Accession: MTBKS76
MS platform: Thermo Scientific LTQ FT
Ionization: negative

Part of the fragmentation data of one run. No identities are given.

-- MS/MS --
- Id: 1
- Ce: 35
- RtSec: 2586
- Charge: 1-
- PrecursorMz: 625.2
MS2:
(221.1,56)
(287.1,33)
(301.0,430)
(302.1,65)
(323.1,1000)
(324.2,130)
(449.0,25)
(463.0,83)
(464.1,25)
(501.1,75)
(581.1,32)

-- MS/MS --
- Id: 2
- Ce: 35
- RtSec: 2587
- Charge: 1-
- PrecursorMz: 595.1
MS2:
(177.1,25)
(221.0,58)
(271.0,259)
(272.1,34)
(323.0,1000)
(324.2,116)
(433.1,27)
(449.1,38)
(500.9,107)
(502.1,23)

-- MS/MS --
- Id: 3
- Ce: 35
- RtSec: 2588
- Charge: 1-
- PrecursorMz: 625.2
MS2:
(221.0,54)
(287.1,26)
(301.0,456)
(302.1,84)
(323.0,1000)
(324.1,141)
(463.1,46)
(501.1,68)

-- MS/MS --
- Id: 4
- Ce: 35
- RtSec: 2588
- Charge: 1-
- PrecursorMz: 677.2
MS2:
(353.1,23)
(496.9,52)
(515.0,1000)
(516.1,211)
(573.3,23)
(595.1,47)

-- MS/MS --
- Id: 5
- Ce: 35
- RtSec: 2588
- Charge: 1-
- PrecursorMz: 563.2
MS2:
(495.1,22)
(515.8,24)
(516.9,23)
(519.0,1000)

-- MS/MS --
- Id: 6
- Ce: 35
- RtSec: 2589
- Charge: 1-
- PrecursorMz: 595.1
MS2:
(177.0,25)
(178.9,35)
(221.0,54)
(271.0,288)
(272.0,36)
(323.0,1000)
(324.1,126)
(433.1,26)
(449.0,62)
(501.1,101)
(502.1,22)

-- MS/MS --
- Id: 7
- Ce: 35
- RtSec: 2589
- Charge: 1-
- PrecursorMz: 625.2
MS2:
(221.1,47)
(287.0,33)
(301.0,520)
(302.0,70)
(323.1,1000)
(324.1,130)
(463.1,31)
(501.0,60)

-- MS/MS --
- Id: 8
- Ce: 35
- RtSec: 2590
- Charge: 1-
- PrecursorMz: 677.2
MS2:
(496.9,56)
(514.9,1000)
(516.1,221)
(595.1,68)
(596.0,21)

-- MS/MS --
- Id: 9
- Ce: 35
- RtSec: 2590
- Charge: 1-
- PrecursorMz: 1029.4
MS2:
(601.3,55)
(619.3,150)
(661.4,42)
(762.9,24)
(780.9,82)
(823.2,74)
(865.1,24)
(925.1,49)
(935.3,87)
(936.3,25)
(966.9,98)
(980.9,57)
(983.2,57)
(985.1,1000)

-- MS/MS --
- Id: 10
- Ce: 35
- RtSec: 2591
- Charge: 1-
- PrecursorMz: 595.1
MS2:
(179.0,25)
(221.0,54)
(271.0,255)
(272.0,38)
(323.0,1000)
(324.1,137)
(433.0,21)
(449.2,43)
(501.0,96)

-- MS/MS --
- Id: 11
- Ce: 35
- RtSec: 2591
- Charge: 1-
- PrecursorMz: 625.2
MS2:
(221.1,54)
(287.1,47)
(301.0,486)
(302.1,54)
(323.0,1000)
(324.0,128)
(501.0,89)

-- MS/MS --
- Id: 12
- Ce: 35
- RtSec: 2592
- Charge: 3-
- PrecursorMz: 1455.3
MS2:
(1412.0,388)
(1413.1,476)
(1415.9,413)
(1416.7,638)
(1419.3,362)
(1422.5,951)
(1423.4,582)
(1426.4,378)
(1427.4,1000)
(1428.4,694)
(1429.2,505)
(1432.5,451)
(1433.6,947)
(1434.5,992)

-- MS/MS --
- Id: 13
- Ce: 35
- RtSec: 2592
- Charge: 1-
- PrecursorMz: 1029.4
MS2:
(601.3,66)
(619.3,161)
(661.2,61)
(780.9,57)
(823.2,62)
(925.0,59)
(935.2,50)
(967.0,59)
(981.1,38)
(983.1,52)
(985.0,1000)

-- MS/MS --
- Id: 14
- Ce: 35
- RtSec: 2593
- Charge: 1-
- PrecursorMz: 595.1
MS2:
(220.9,61)
(271.0,285)
(272.0,50)
(323.0,1000)
(324.1,150)
(433.1,27)
(449.0,48)
(501.0,93)
(502.1,20)

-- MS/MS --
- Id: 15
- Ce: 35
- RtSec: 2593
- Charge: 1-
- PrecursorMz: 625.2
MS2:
(221.0,53)
(287.1,40)
(301.0,437)
(302.1,65)
(323.0,1000)
(324.0,122)
(449.1,21)
(501.0,55)

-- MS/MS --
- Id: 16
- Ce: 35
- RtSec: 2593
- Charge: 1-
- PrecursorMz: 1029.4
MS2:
(601.3,47)
(619.3,164)
(661.2,73)
(780.9,85)
(823.1,87)
(925.0,26)
(935.3,34)
(967.0,50)
(981.2,40)
(983.4,46)
(985.1,1000)

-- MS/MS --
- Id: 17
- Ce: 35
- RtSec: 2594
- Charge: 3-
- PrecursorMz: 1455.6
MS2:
(1402.0,337)
(1413.1,408)
(1416.6,411)
(1418.9,447)
(1422.0,385)
(1422.8,509)
(1426.2,459)
(1427.5,1000)
(1428.5,466)
(1429.4,350)
(1432.3,425)
(1433.3,533)
(1434.0,391)
(1434.7,651)

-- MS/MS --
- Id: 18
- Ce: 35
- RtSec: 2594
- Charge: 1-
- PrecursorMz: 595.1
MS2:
(178.9,26)
(221.0,51)
(271.1,255)
(272.1,50)
(323.0,1000)
(324.1,145)
(433.0,22)
(449.1,47)
(475.1,23)
(501.0,111)

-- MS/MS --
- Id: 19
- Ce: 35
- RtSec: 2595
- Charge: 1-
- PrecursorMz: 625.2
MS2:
(221.1,46)
(287.0,31)
(301.0,509)
(302.1,60)
(323.1,1000)
(324.2,139)
(501.1,61)

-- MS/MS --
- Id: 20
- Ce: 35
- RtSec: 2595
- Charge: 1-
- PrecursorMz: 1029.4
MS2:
(593.3,26)
(601.2,60)
(619.3,152)
(661.2,53)
(781.1,36)
(823.0,69)
(867.1,27)
(906.5,25)
(924.9,32)
(935.2,37)
(966.8,90)
(981.0,36)
(983.3,61)
(985.2,1000)

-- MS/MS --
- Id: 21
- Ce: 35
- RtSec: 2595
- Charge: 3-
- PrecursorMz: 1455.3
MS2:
(1411.4,440)
(1415.9,416)
(1416.7,561)
(1418.1,383)
(1419.3,506)
(1422.3,677)
(1423.3,721)
(1426.1,511)
(1427.2,906)
(1428.1,794)
(1429.1,407)
(1433.0,441)
(1433.7,751)
(1434.3,1000)

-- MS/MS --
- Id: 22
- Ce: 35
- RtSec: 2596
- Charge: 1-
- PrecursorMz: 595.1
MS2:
(177.0,26)
(221.0,45)
(271.0,300)
(272.0,54)
(323.0,1000)
(324.0,123)
(433.0,23)
(449.0,48)
(501.0,105)
(502.2,21)

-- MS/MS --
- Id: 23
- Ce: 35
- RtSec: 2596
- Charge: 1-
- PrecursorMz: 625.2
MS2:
(221.0,51)
(287.1,40)
(301.0,482)
(302.0,68)
(323.1,1000)
(324.1,115)
(449.1,20)
(501.0,75)

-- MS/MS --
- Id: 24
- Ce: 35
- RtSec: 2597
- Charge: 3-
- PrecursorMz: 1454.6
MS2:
(1413.0,391)
(1416.5,549)
(1417.4,393)
(1421.6,506)
(1422.4,526)
(1423.2,628)
(1426.6,584)
(1427.6,919)
(1428.6,357)
(1429.3,341)
(1431.9,311)
(1433.1,582)
(1434.1,1000)
(1434.9,314)

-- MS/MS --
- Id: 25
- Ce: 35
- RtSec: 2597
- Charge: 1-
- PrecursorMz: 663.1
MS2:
(271.0,79)
(389.2,39)
(594.5,83)
(599.5,70)
(600.6,159)
(601.3,1000)
(602.5,179)
(615.2,94)
(617.0,672)
(618.0,101)
(619.3,121)
(625.3,68)
(626.1,94)
(639.2,68)

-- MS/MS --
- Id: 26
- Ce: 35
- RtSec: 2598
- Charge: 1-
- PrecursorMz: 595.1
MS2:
(176.9,28)
(178.9,27)
(221.1,64)
(271.0,285)
(272.0,44)
(323.1,1000)
(324.2,109)
(433.1,35)
(449.1,61)
(501.0,112)
(502.1,26)

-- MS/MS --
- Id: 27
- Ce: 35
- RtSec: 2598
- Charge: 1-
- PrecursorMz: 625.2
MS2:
(221.1,50)
(286.9,27)
(301.1,500)
(302.1,60)
(323.0,1000)
(323.9,136)
(500.9,85)
(502.0,20)

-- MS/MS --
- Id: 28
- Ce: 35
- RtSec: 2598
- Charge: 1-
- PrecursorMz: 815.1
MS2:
(271.1,36)
(461.1,42)
(491.3,34)
(541.1,1000)
(542.3,260)
(543.3,90)
(593.2,49)
(653.2,73)
(733.3,35)
(753.1,53)
(767.0,55)
(768.5,166)
(769.2,119)
(771.2,97)

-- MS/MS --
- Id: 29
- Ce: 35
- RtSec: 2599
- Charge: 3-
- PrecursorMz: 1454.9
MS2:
(1412.9,299)
(1415.8,545)
(1416.6,491)
(1417.4,258)
(1419.0,272)
(1422.0,305)
(1422.9,786)
(1426.5,740)
(1427.9,941)
(1428.9,394)
(1432.0,340)
(1432.9,448)
(1433.9,1000)
(1434.8,387)

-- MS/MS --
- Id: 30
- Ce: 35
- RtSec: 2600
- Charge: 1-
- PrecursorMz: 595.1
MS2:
(176.9,23)
(179.0,24)
(221.0,53)
(271.0,280)
(272.0,30)
(323.0,1000)
(324.1,141)
(433.1,20)
(449.1,47)
(501.1,121)
(502.0,28)

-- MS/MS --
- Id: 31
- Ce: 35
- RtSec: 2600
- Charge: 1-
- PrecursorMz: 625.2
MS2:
(221.1,54)
(271.0,32)
(287.1,38)
(301.1,498)
(302.1,73)
(323.0,1000)
(324.0,151)
(449.1,38)
(463.0,76)
(501.1,57)
(579.1,25)

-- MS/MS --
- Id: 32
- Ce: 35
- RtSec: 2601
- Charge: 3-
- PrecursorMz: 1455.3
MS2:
(1412.7,276)
(1416.5,439)
(1417.2,390)
(1419.3,451)
(1422.6,499)
(1423.4,500)
(1427.0,468)
(1427.6,390)
(1428.5,696)
(1429.4,294)
(1432.3,245)
(1433.1,288)
(1434.0,1000)
(1434.8,409)

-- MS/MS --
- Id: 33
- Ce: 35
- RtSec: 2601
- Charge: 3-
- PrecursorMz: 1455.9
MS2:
(1411.5,304)
(1416.3,435)
(1417.2,328)
(1422.2,504)
(1422.9,320)
(1423.8,355)
(1426.8,550)
(1427.7,671)
(1428.8,459)
(1432.3,293)
(1433.4,1000)
(1434.2,534)
(1435.0,510)
(1438.1,283)

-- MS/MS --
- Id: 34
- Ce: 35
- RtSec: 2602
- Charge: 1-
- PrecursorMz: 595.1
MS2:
(220.9,48)
(271.0,268)
(272.0,33)
(323.0,1000)
(324.1,142)
(433.0,51)
(448.9,52)
(501.0,114)
(502.1,24)

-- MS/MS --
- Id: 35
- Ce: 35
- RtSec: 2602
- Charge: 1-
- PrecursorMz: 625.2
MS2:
(220.9,48)
(270.9,35)
(287.1,32)
(301.0,462)
(302.1,57)
(323.0,1000)
(324.1,108)
(449.0,25)
(463.1,161)
(464.1,37)
(501.0,67)
(579.2,24)
(581.2,37)

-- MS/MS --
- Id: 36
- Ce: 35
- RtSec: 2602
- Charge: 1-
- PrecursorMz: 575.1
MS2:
(287.0,1000)
(555.1,28)

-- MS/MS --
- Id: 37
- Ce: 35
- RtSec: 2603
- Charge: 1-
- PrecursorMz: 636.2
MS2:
(287.0,1000)
(304.2,21)
(306.1,24)
(347.9,104)
(349.0,74)
(473.2,48)
(515.2,47)
(589.2,22)
(617.1,58)

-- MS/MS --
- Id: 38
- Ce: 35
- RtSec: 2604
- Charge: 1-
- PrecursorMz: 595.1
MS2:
(177.0,30)
(179.0,31)
(221.0,44)
(271.0,268)
(272.0,52)
(323.0,1000)
(324.0,143)
(433.0,51)
(449.2,44)
(475.0,20)
(500.9,108)
(502.0,39)
(547.0,30)

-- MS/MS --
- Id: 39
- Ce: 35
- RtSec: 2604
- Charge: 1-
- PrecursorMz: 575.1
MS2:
(287.0,1000)
(288.1,22)

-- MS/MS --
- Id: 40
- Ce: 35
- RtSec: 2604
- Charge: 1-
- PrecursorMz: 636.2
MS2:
(206.9,27)
(286.9,1000)
(306.1,25)
(347.2,21)
(348.2,69)
(349.0,112)
(515.0,50)
(589.9,21)
(617.4,26)

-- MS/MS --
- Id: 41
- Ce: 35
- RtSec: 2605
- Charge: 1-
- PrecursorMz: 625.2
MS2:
(221.0,48)
(271.0,40)
(286.9,33)
(301.0,633)
(302.1,78)
(323.0,1000)
(324.1,146)
(463.1,679)
(464.1,124)
(500.5,38)
(501.2,75)
(557.1,62)
(579.1,86)
(581.1,130)

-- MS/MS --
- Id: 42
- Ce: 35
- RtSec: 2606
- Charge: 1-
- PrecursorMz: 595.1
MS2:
(177.0,28)
(221.1,53)
(271.0,312)
(272.1,54)
(323.0,1000)
(324.1,147)
(433.1,118)
(434.2,28)
(449.1,39)
(501.0,109)
(511.0,31)
(546.9,64)
(551.0,68)
(552.1,35)

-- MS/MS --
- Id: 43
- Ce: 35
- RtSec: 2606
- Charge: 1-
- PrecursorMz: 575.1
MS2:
(287.0,1000)

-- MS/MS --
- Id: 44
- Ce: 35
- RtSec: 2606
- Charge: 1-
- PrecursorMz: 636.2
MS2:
(287.0,1000)
(305.9,24)
(347.7,107)
(349.0,158)
(515.1,28)
(588.9,26)
(589.8,21)
(617.2,26)

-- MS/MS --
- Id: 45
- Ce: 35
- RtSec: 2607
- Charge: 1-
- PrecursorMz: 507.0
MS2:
(287.0,1000)
(460.8,23)

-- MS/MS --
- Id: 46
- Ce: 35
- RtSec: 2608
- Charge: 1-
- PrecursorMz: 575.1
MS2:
(287.0,1000)
(393.0,29)

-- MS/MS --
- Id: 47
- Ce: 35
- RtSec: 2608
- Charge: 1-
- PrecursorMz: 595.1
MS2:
(221.1,46)
(271.0,317)
(323.0,1000)
(324.0,142)
(433.1,520)
(434.2,90)
(501.0,91)
(511.0,103)
(527.0,52)
(546.9,97)
(547.9,52)
(548.9,46)
(551.1,163)
(552.1,66)

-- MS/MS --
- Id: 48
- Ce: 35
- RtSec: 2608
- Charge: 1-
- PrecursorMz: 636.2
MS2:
(287.0,1000)
(306.1,25)
(347.3,34)
(348.0,109)
(348.9,87)
(515.1,39)
(588.7,34)
(589.8,30)

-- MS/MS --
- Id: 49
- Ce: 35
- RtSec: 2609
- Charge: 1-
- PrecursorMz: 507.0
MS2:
(287.0,1000)
(460.8,26)

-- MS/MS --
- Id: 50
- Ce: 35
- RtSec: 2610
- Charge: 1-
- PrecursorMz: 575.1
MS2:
(287.0,1000)
(288.0,29)
(393.0,22)

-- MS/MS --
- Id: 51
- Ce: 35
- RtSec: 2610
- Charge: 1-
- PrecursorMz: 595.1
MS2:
(221.1,48)
(271.0,379)
(272.1,58)
(323.0,876)
(324.2,155)
(433.1,1000)
(434.1,238)
(501.0,66)
(511.0,230)
(512.2,60)
(527.1,124)
(546.9,79)
(551.1,340)
(552.1,89)

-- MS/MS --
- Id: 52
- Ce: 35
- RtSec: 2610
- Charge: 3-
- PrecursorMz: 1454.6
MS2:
(1411.6,407)
(1415.8,639)
(1417.1,1000)
(1421.2,437)
(1422.3,587)
(1423.1,951)
(1426.2,512)
(1427.2,897)
(1428.1,842)
(1428.9,480)
(1432.6,506)
(1433.3,732)
(1433.9,772)
(1434.6,883)

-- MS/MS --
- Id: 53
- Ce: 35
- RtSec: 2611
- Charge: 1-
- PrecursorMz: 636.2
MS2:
(206.9,27)
(271.1,27)
(287.0,1000)
(304.1,22)
(306.1,31)
(347.0,26)
(348.0,98)
(349.0,130)
(515.2,54)
(589.9,27)
(591.0,25)

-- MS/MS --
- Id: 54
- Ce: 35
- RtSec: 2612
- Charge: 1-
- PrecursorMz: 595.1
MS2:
(227.0,45)
(271.1,280)
(272.0,57)
(323.1,583)
(324.2,89)
(433.1,1000)
(434.1,188)
(508.9,44)
(511.2,230)
(512.1,65)
(527.0,169)
(546.9,55)
(551.0,372)
(552.0,123)

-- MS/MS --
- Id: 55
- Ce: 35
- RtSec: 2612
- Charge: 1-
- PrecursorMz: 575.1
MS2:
(286.9,1000)
(351.0,20)
(393.2,39)

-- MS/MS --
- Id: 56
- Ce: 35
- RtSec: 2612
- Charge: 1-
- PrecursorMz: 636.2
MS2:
(207.1,51)
(287.0,1000)
(304.2,54)
(347.3,67)
(347.9,131)
(348.9,107)
(515.0,44)
(589.7,29)
(590.7,40)
(613.3,26)
(617.2,24)
(618.2,34)

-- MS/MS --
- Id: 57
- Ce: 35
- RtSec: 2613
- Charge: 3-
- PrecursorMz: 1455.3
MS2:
(1412.4,271)
(1416.1,532)
(1417.0,325)
(1417.9,285)
(1419.0,288)
(1422.0,338)
(1422.8,467)
(1423.5,218)
(1426.5,478)
(1427.5,469)
(1428.5,705)
(1433.1,447)
(1434.1,1000)
(1435.2,273)

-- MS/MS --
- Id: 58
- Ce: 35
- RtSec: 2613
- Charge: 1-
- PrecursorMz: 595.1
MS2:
(221.1,32)
(271.1,254)
(272.1,42)
(323.1,425)
(324.2,68)
(433.0,1000)
(434.2,193)
(511.0,227)
(512.1,52)
(527.1,123)
(528.1,38)
(546.9,34)
(551.1,310)
(552.1,99)

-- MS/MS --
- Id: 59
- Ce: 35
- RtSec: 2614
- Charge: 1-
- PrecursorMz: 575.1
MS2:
(287.0,1000)
(288.0,34)
(351.0,22)
(393.0,62)
(528.9,32)
(531.0,41)
(555.0,25)

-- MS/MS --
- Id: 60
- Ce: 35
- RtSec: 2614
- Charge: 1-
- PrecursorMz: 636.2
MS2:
(206.9,65)
(270.1,26)
(287.1,1000)
(304.2,55)
(305.8,63)
(347.1,38)
(347.9,220)
(349.0,74)
(473.2,34)
(515.1,46)
(566.3,29)
(589.8,55)
(590.8,38)
(617.2,49)
